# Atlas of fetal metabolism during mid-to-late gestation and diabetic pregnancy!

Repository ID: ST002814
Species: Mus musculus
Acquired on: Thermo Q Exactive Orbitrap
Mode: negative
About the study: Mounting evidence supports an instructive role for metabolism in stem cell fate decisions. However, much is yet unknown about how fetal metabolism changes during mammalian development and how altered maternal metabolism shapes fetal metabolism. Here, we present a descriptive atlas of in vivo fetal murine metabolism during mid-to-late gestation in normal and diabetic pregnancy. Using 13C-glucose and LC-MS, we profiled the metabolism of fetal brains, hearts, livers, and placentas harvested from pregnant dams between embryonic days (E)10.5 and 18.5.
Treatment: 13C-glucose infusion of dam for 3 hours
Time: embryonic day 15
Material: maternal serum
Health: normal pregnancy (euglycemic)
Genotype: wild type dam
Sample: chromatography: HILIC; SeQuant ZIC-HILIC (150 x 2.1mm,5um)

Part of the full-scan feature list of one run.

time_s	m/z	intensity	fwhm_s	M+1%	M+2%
308	416.1423	1.1e5	12	-	-
308	355.0534	8.5e4	18	-	-
308	125.0046	8.2e4	15	-	-
308	137.0340	8.1e4	40	-	-
308	102.0181	7.9e4	65	-	-
308	403.1107	7.4e4	18	-	-
308	124.9520	7.1e4	15	-	-
308	442.1131	6.8e4	12	-	-
308	346.0893	6.8e4	18	-	-
308	421.1098	5.9e4	18	-	-
308	356.0566	5.1e4	18	-	-
308	308.0763	5.0e4	27	-	-
308	345.1053	4.7e4	18	-	-
308	124.9841	4.5e4	49	-	-
308	337.0793	3.7e4	18	-	-
308	166.0759	2.8e4	89	-	-
308	294.1166	2.7e4	21	-	-
311	399.1675	1.5e5	24	-	-
311	187.0596	1.4e5	40	-	-
311	199.0550	1.2e5	34	-	-
311	182.9712	1.1e5	184	-	-
311	399.0007	9.8e4	24	-	-
311	422.1422	9.6e4	34	-	-
311	389.0478	9.4e4	18	-	-
311	115.0020	8.6e4	31	-	-
311	199.0502	8.6e4	52	-	-
311	398.8759	8.3e4	15	-	-
311	516.1586	8.0e4	18	-	-
311	399.1159	6.3e4	24	-	-
311	167.0335	6.0e4	24	-	-
311	157.0602	4.9e4	43	-	-
311	352.0459	4.5e4	15	-	-
311	127.0384	3.1e4	67	-	-
311	277.0140	2.9e4	52	-	-
311	226.0554	2.8e4	37	-	-
311	727.2461	2.5e4	12	-	-
311	103.0578	2.2e4	27	-	-
314	75.0072	3.6e5	40	-	-
314	80.9727	2.1e5	18	-	-
314	503.0541	1.9e5	30	15	-
